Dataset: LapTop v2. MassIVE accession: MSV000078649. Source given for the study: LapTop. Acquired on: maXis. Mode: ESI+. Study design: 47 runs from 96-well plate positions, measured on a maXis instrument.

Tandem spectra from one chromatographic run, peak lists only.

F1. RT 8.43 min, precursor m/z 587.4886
++++ 70-100%: 317.172
+++ 30-70%: 307.187, 585.460
++ 10-30%: 333.202, 305.180, 303.175, 318.177, 584.723, 132.992, 285.183, 120.075, 306.171, 566.227, 264.167, 518.398, 152.091, 185.044, 99.084, 248.094, 105.068, 175.118, 158.103

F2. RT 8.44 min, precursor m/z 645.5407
++++ 70-100%: 391.243
+++ 30-70%: 643.455, 389.231, 359.183, 347.216
++ 10-30%: 388.211, 335.173, 392.255, 561.402, 641.447, 363.212, 642.452, 640.951, 393.236, 361.208, 142.926, 641.938, 387.214, 333.030, 386.225, 642.974, 191.029

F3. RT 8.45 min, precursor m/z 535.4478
++++ 70-100%: 533.363, 223.125, 321.201, 113.876, 532.514
+++ 30-70%: 135.941, 179.980, 469.394, 158.963, 277.180, 489.373, 532.407, 263.175, 282.068, 431.470, 249.173, 318.800, 320.364, 402.270, 233.116, 262.141, 399.813

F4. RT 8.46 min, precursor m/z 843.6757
++++ 70-100%: 841.578
+++ 30-70%: 226.953
++ 10-30%: 840.588, 587.349, 839.658, 283.158, 365.133, 839.560, 815.559, 304.983, 295.951, 821.561, 554.338, 333.966, 365.737, 70.954, 543.348, 639.917, 842.018, 447.254, 207.096, 817.201

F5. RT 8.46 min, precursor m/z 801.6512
++++ 70-100%: 799.563, 799.549, 547.363
+++ 30-70%: 545.303, 798.543, 517.274, 158.960, 415.203, 337.099, 518.272, 664.461, 245.127, 501.286, 649.161, 527.310, 617.486, 793.209
++ 10-30%: 797.568, 435.212, 440.075, 402.274, 461.240

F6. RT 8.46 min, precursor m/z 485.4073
++++ 70-100%: 201.091
+++ 30-70%: 202.092, 217.116, 45.025, 93.068, 140.868, 219.054, 247.180, 414.215, 199.164, 105.073, 245.969, 483.373
++ 10-30%: 201.125, 482.257, 483.334, 174.931, 416.310, 482.460, 304.246, 483.386, 203.115

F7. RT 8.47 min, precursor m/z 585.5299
++++ 70-100%: 317.174
+++ 30-70%: 318.173
++ 10-30%: 583.447, 333.207, 167.102, 315.153, 111.090, 331.185, 177.208
+ 0-10%: 329.208, 582.838, 245.134, 301.174, 164.113, 299.190, 295.233, 434.732, 555.950, 118.080, 161.133, 521.441, 171.094

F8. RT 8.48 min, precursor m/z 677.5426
++++ 70-100%: 675.487
+++ 30-70%: 419.242, 674.474
++ 10-30%: 379.241, 640.448, 673.500, 674.532, 337.104, 401.244, 647.926, 420.244, 417.225, 347.221, 254.151, 653.521, 418.273, 519.381, 233.172, 356.671, 625.090, 632.420, 231.136

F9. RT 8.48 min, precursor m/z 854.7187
++++ 70-100%: 486.295, 158.964, 852.593, 601.328, 226.950, 851.676
+++ 30-70%: 851.631, 599.321, 355.148, 311.226, 572.382, 788.178, 485.287, 503.289, 547.357, 333.284, 571.314, 617.432, 345.212, 129.989, 293.122, 459.376

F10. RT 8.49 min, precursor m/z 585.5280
++++ 70-100%: 317.171
++ 10-30%: 318.173, 165.090, 301.179, 319.190
+ 0-10%: 303.162, 315.157, 158.962, 215.149, 289.139, 278.148, 235.133, 299.148, 345.250, 479.365, 523.345, 331.175, 430.674, 289.166, 304.160, 325.227, 520.415

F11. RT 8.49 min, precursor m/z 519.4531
++++ 70-100%: 235.130
+++ 30-70%: 236.133
++ 10-30%: 107.084, 517.475, 472.355, 91.068, 209.119, 95.085, 249.138
+ 0-10%: 233.112, 230.212, 191.150, 207.105, 116.970, 192.823, 208.010, 193.124, 280.131, 475.368, 252.132, 196.828, 261.150

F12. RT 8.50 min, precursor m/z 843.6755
++++ 70-100%: 841.573
+++ 30-70%: 840.586, 765.812, 840.548, 226.951
++ 10-30%: 362.926, 469.942, 840.634, 421.255, 702.459, 459.751, 605.358, 810.050, 840.120, 841.210, 265.983, 840.721, 755.540, 839.554, 839.602, 265.960, 429.255

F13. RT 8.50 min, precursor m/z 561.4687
++++ 70-100%: 275.122, 279.162, 559.393
+++ 30-70%: 249.115, 558.231, 287.157, 249.157, 250.125, 254.195, 179.825, 154.091, 302.183, 421.324, 305.170, 308.157, 304.198, 379.707, 107.913, 268.121, 301.184, 303.196, 325.195

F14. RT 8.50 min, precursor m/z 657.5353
++++ 70-100%: 401.232
+++ 30-70%: 402.233
++ 10-30%: 399.215, 655.459, 345.203, 375.206, 545.372
+ 0-10%: 307.194, 317.168, 654.446, 653.658, 654.491, 542.396, 387.215, 107.088, 651.789, 359.234, 596.407, 655.963, 233.127, 371.250, 118.980

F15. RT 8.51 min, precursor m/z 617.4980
++++ 70-100%: 333.168
+++ 30-70%: 615.426, 334.168, 333.215, 317.180, 361.261
++ 10-30%: 318.175, 307.197, 359.224, 331.167, 119.087, 129.989, 191.104, 360.224, 123.045, 411.375, 464.038, 313.842, 415.329, 158.957, 301.102, 218.822

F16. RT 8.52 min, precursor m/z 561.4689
++++ 70-100%: 279.154
+++ 30-70%: 559.419, 249.109, 559.389, 303.186, 120.995, 125.907
++ 10-30%: 516.354, 219.087, 404.480, 63.974, 321.847, 354.074, 272.106, 125.058, 250.109, 281.214, 548.637, 218.913, 251.120, 276.145, 371.680

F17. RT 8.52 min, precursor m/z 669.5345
++++ 70-100%: 417.218, 667.470, 413.271
+++ 30-70%: 666.490, 226.952, 415.324, 667.622, 415.213, 177.132, 666.770, 385.804, 265.964, 313.272, 431.345, 643.177, 643.427, 359.182, 146.919, 605.380, 640.970, 398.328, 475.437

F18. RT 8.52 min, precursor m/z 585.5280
++++ 70-100%: 329.208, 301.142, 303.159
+++ 30-70%: 302.145, 317.171, 318.174, 107.087, 301.187, 583.445, 126.065, 158.962, 327.189, 514.400, 198.133, 235.138, 261.115, 398.355, 283.289, 411.372, 265.945, 235.105
++ 10-30%: 328.200

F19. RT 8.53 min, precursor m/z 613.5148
++++ 70-100%: 317.173, 361.247, 611.452
+++ 30-70%: 318.175, 331.142, 359.226, 333.202, 611.416, 345.198, 544.857, 333.164, 304.025, 611.306, 233.117, 355.212, 353.180, 366.141, 465.311, 133.100, 227.742, 300.185, 319.170

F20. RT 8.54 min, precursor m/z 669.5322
++++ 70-100%: 667.495, 226.950
+++ 30-70%: 666.490, 417.242, 667.449, 401.238, 265.965, 283.267, 387.212, 388.207, 601.438, 385.202, 605.417, 389.234, 197.028, 385.233
++ 10-30%: 661.371, 415.314, 307.163, 667.754, 356.224, 415.227

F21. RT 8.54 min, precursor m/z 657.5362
++++ 70-100%: 401.229
++ 10-30%: 402.233
+ 0-10%: 403.239, 654.495, 399.215, 655.470, 125.058, 317.173, 375.248, 226.951, 346.209, 654.966, 97.062

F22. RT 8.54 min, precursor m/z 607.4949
++++ 70-100%: 605.433
+++ 30-70%: 605.491, 607.504, 433.341
++ 10-30%: 604.422, 313.282, 350.229, 129.990, 181.132, 571.130, 432.172, 158.966, 173.100, 213.157, 605.272, 131.004, 159.082, 347.221, 229.196, 328.192, 267.160, 367.839

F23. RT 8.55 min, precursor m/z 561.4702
++++ 70-100%: 559.393, 275.126, 261.151, 305.162, 261.146
+++ 30-70%: 559.430, 208.116, 163.149, 411.286, 226.945, 559.294, 501.407, 249.103, 473.340, 304.196, 119.084, 433.347, 490.861, 303.178, 145.103, 279.157, 502.824

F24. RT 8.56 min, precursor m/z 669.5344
++++ 70-100%: 226.951, 667.497
+++ 30-70%: 417.222, 667.000, 311.290, 666.783, 430.910, 265.962, 415.318, 665.457, 600.452, 317.161, 652.436, 666.671, 283.265, 666.479, 667.802, 643.428, 667.575, 526.181, 175.960, 355.938

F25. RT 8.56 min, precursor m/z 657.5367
++++ 70-100%: 401.230
+++ 30-70%: 402.236
+ 0-10%: 655.449, 655.483, 403.237, 317.173, 402.278, 399.214, 654.494, 225.113, 487.324, 373.193, 252.871, 95.928, 226.958, 223.101, 377.224, 392.983, 301.898, 448.937, 400.966, 165.125

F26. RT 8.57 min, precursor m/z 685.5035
++++ 70-100%: 401.229
+++ 30-70%: 403.241, 683.478, 429.260
++ 10-30%: 402.229, 619.423, 431.283, 361.235, 377.223, 463.728, 405.256, 430.255, 417.224, 399.226, 610.409, 283.247
+ 0-10%: 543.435, 663.121, 406.689, 614.482, 265.132, 342.873

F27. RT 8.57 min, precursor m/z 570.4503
++++ 70-100%: 226.952, 417.334, 315.153, 129.987
+++ 30-70%: 275.160, 158.961, 418.334, 317.207, 368.224, 351.279, 135.045, 228.963, 554.322, 289.178, 491.067, 459.348, 149.057, 361.304, 378.302, 531.578, 567.343, 247.176

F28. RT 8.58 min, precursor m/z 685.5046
++++ 70-100%: 401.229
+++ 30-70%: 429.257, 402.230, 683.485, 403.248
++ 10-30%: 404.249, 620.439, 385.231, 459.281, 345.203, 427.238, 430.275, 331.177, 399.206
+ 0-10%: 373.190, 351.148, 228.155, 405.217, 683.948, 430.140, 670.455, 671.450

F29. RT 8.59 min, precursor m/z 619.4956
++++ 70-100%: 617.437, 209.079
+++ 30-70%: 307.192, 361.231, 590.408
++ 10-30%: 483.294, 617.924, 582.903, 294.232, 361.197, 475.102, 245.230, 317.175, 157.097, 364.232, 163.080, 291.198, 363.213, 576.431, 210.107, 101.061, 487.320

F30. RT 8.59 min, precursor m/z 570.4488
++++ 70-100%: 275.160, 276.171, 417.349
+++ 30-70%: 193.123, 207.113, 287.159, 317.189, 203.185, 316.149, 567.964, 158.961, 290.868, 418.325, 568.920, 188.175, 259.123, 148.143, 518.315, 524.632, 568.580, 478.358, 541.300

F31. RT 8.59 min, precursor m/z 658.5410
++++ 70-100%: 401.230
+++ 30-70%: 402.232
++ 10-30%: 375.216, 403.234, 655.453
+ 0-10%: 656.485, 495.264, 173.152, 607.383, 593.435, 411.358, 387.264, 373.203, 399.208, 311.227, 377.229, 656.937, 515.350, 391.243, 335.807, 654.937, 335.305

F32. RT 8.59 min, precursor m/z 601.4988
++++ 70-100%: 317.173
+++ 30-70%: 318.177
++ 10-30%: 158.967, 319.188, 599.425, 347.220, 319.258, 315.162, 519.742, 365.139
+ 0-10%: 154.133, 291.204, 107.090, 122.109, 316.138, 177.091, 165.059, 271.102, 395.012, 459.355, 481.403, 162.806

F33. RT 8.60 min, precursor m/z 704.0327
++++ 70-100%: 701.496
+++ 30-70%: 669.464, 669.967, 702.497, 226.952
++ 10-30%: 670.468, 362.927, 365.134, 663.457, 430.915, 607.393, 417.222
+ 0-10%: 700.471, 158.966, 702.018, 317.172, 670.971, 701.417, 671.464, 551.333, 700.856, 265.965

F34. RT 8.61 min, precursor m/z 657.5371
++++ 70-100%: 401.228
++ 10-30%: 402.231, 654.437
+ 0-10%: 403.237, 226.950, 654.944, 387.205, 399.216, 411.367, 655.457, 233.082, 404.237, 596.900, 543.403, 596.400, 654.528, 163.114, 570.094, 626.396, 351.287, 485.350, 557.065

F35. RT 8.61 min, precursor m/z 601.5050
++++ 70-100%: 317.171
++ 10-30%: 318.175, 599.426, 315.157
+ 0-10%: 347.215, 599.460, 318.215, 345.204, 319.184, 226.957, 601.512, 543.467, 158.962, 197.120, 346.206, 361.220, 315.211, 330.183, 320.195, 128.954, 215.151, 289.138

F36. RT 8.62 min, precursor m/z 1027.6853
++++ 70-100%: 365.134
++ 10-30%: 366.137, 685.432
+ 0-10%: 365.186, 686.436, 1025.696, 362.935, 243.098, 527.350, 362.246, 365.224, 369.301, 645.395, 1025.739, 226.952, 366.094, 1023.691, 247.098, 541.332, 1024.707, 629.467, 543.449

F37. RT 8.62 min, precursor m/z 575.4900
++++ 70-100%: 319.189
++ 10-30%: 573.417, 320.191, 291.152, 545.430, 317.175, 129.984, 291.196
+ 0-10%: 163.120, 123.117, 554.145, 289.168, 153.989, 175.073, 573.928, 387.229, 566.406, 318.164, 319.238, 305.175, 308.209, 429.777

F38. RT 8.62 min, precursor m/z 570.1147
++++ 70-100%: 226.951
+++ 30-70%: 568.400, 158.966, 567.449, 564.056, 560.788, 321.090, 345.189, 550.126, 197.978, 316.216, 259.174, 502.413, 275.160, 568.196, 265.966
++ 10-30%: 357.269, 557.844, 293.128

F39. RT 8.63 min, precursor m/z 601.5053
++++ 70-100%: 317.172
++ 10-30%: 318.174, 319.188
+ 0-10%: 343.181, 347.213, 315.156, 226.950, 346.197, 166.067, 413.373, 237.853, 348.220, 149.106, 278.313, 232.786, 522.607, 517.372, 316.658, 319.229, 543.333, 599.439, 145.062

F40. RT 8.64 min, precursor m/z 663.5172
++++ 70-100%: 495.263, 551.323, 383.141
+++ 30-70%: 439.200, 661.467, 327.078
++ 10-30%: 496.265, 440.210, 660.483, 608.395, 660.470, 497.274, 233.072, 307.108, 251.048, 383.222, 328.081, 347.210, 377.231, 473.365, 391.248, 226.953

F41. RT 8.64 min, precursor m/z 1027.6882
++++ 70-100%: 365.137
++ 10-30%: 366.139, 686.444
+ 0-10%: 685.439, 226.947, 1025.700, 265.964, 367.138, 401.934, 243.099, 363.207, 362.245, 158.960, 687.493, 700.447, 367.204, 687.437, 1027.701, 129.989, 155.965, 415.205, 417.296

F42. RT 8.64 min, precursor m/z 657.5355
++++ 70-100%: 401.229
++ 10-30%: 402.230
+ 0-10%: 403.242, 411.363, 399.213, 375.216, 654.440, 655.441, 377.222, 173.155, 373.187, 241.096, 404.249, 412.367, 654.541, 391.239, 121.104, 654.945, 615.470, 106.071, 371.228, 382.299

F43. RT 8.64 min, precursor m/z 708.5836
++++ 70-100%: 495.265, 705.832
+++ 30-70%: 607.389, 608.389, 552.340, 439.201, 496.267, 551.331, 383.139, 706.516, 553.328, 705.495, 327.102, 440.204
++ 10-30%: 706.151, 663.458, 427.249, 327.219, 384.143, 706.559, 431.031, 449.306

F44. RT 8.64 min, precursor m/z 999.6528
++++ 70-100%: 337.105
+++ 30-70%: 338.108, 685.435
++ 10-30%: 999.665, 686.440, 335.182, 333.197, 107.094, 226.951, 931.668, 265.964, 252.879, 320.862, 997.726, 687.415, 337.197
+ 0-10%: 337.166, 401.229, 391.232, 746.442, 997.669, 981.706

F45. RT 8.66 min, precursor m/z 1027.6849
++++ 70-100%: 365.136
++ 10-30%: 366.138, 685.437
+ 0-10%: 226.950, 1025.694, 686.449, 367.148, 1023.705, 363.211, 368.172, 687.449, 764.556, 401.235, 992.744, 786.567, 886.060, 959.700, 362.246, 495.273, 765.592, 243.104, 249.163

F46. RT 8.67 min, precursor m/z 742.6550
++++ 70-100%: 262.254
+++ 30-70%: 485.287, 250.258, 280.263
++ 10-30%: 487.303, 486.290, 562.524, 233.231, 107.096, 483.264, 329.205, 91.055, 429.276, 263.261, 291.124, 740.516, 544.513, 301.215, 347.177, 532.515, 226.975, 261.146

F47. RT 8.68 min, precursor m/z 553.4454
++++ 70-100%: 313.181
++ 10-30%: 314.187, 315.178, 551.408, 263.201
+ 0-10%: 312.180, 551.634, 299.159, 371.841, 550.618, 201.137, 426.234, 309.287, 373.230, 311.290, 377.225, 53.905, 301.179, 165.095, 316.087, 485.345, 494.376

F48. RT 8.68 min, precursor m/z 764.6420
++++ 70-100%: 762.527, 482.298
+++ 30-70%: 631.419, 343.229, 761.567, 762.563, 744.528, 451.357, 151.080, 761.620, 642.956, 321.217, 209.096, 335.223, 491.321, 158.961, 287.089, 449.294, 503.285, 736.408, 145.105, 415.213

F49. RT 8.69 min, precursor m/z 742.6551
++++ 70-100%: 262.255
+++ 30-70%: 329.217, 485.290
++ 10-30%: 121.098, 265.957, 226.951, 261.146, 553.416, 489.304, 562.524, 719.785, 740.539, 532.500, 200.956, 461.306, 263.258, 468.307, 487.287, 730.672, 486.298, 263.160, 476.163

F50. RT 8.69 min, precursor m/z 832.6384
++++ 70-100%: 764.564
+++ 30-70%: 829.575, 830.613, 831.123
++ 10-30%: 553.379, 765.575, 231.200, 547.355, 631.429, 279.164, 767.569, 174.157, 629.469, 766.581, 345.203, 573.366, 205.093, 378.338, 602.525, 342.213, 813.582, 173.150

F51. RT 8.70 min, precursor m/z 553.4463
++++ 70-100%: 313.182
++ 10-30%: 314.188, 315.174
+ 0-10%: 551.471, 264.206, 550.634, 312.178, 263.202, 142.944, 553.451, 155.031, 312.991, 127.041, 426.907, 551.633, 101.056, 170.962, 244.217, 301.185, 236.822, 498.478, 204.876

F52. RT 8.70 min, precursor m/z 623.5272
++++ 70-100%: 621.448
+++ 30-70%: 620.458, 553.387, 211.099, 226.951, 209.082, 313.180
++ 10-30%: 343.195, 554.391, 255.211, 282.299, 161.022, 217.083, 489.779, 176.064, 591.731, 238.121, 353.191, 482.300, 150.114, 199.962, 317.172

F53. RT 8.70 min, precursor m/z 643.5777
++++ 70-100%: 233.078
+++ 30-70%: 641.470, 389.237, 385.237, 361.203
++ 10-30%: 359.183, 361.233, 333.174, 164.924, 641.600, 331.193, 359.220, 575.417, 177.087, 332.196, 365.132, 137.138, 212.147, 331.150, 490.572, 129.989, 288.237

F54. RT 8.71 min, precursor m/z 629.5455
++++ 70-100%: 345.204
+++ 30-70%: 317.171, 261.151
++ 10-30%: 347.223, 375.255, 343.194, 348.222, 627.524, 371.220, 627.477, 594.898, 591.015, 219.062, 103.020, 167.107, 108.093, 431.287, 107.086, 245.181, 247.078, 346.208, 415.318

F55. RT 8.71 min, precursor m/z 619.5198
++++ 70-100%: 361.238
+++ 30-70%: 617.441, 211.092, 209.077, 164.923, 553.394
++ 10-30%: 313.182, 359.223, 335.185, 263.162, 363.213, 314.187, 362.236, 413.399, 616.437, 347.215, 102.112, 545.363, 177.061, 383.312, 617.544, 269.129

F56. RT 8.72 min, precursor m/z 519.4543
++++ 70-100%: 263.163
++ 10-30%: 264.165
+ 0-10%: 218.125, 449.401, 82.045, 250.858, 164.921, 214.129, 517.393, 140.083, 139.108, 208.024, 259.174, 171.943, 450.992, 184.895, 247.174, 396.947, 162.816, 235.144, 307.149, 157.107

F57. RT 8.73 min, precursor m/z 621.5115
++++ 70-100%: 619.454
++ 10-30%: 211.094, 295.183, 433.340, 531.391, 363.218, 335.181, 361.237, 619.622, 532.399, 135.004, 210.109
+ 0-10%: 209.093, 226.944, 323.210, 341.177, 195.099, 167.112, 567.079, 496.999, 121.065, 341.086

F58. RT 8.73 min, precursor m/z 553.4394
++++ 70-100%: 313.180
+++ 30-70%: 550.628
++ 10-30%: 551.635, 314.181, 182.897, 142.941, 272.154, 267.112, 550.439, 161.095, 217.092, 263.198, 285.001, 231.217, 265.192, 400.732, 129.991, 511.277, 173.123, 550.537, 226.968, 550.407

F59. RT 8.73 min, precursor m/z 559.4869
++++ 70-100%: 275.162
+++ 30-70%: 261.149, 276.163
++ 10-30%: 262.149, 261.179
+ 0-10%: 203.160, 97.063, 301.201, 88.070, 129.991, 146.984, 474.994, 411.359, 277.178, 109.045, 165.133, 167.065, 276.207, 503.310, 171.109, 412.365, 265.143

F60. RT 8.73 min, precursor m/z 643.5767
++++ 70-100%: 233.075
++ 10-30%: 385.233, 234.077, 641.490, 361.233, 386.243, 359.216, 387.246, 362.239, 389.237, 95.087, 361.201, 222.108, 277.176, 407.118, 305.174, 640.462
+ 0-10%: 135.075, 624.427, 265.963, 622.743, 468.309
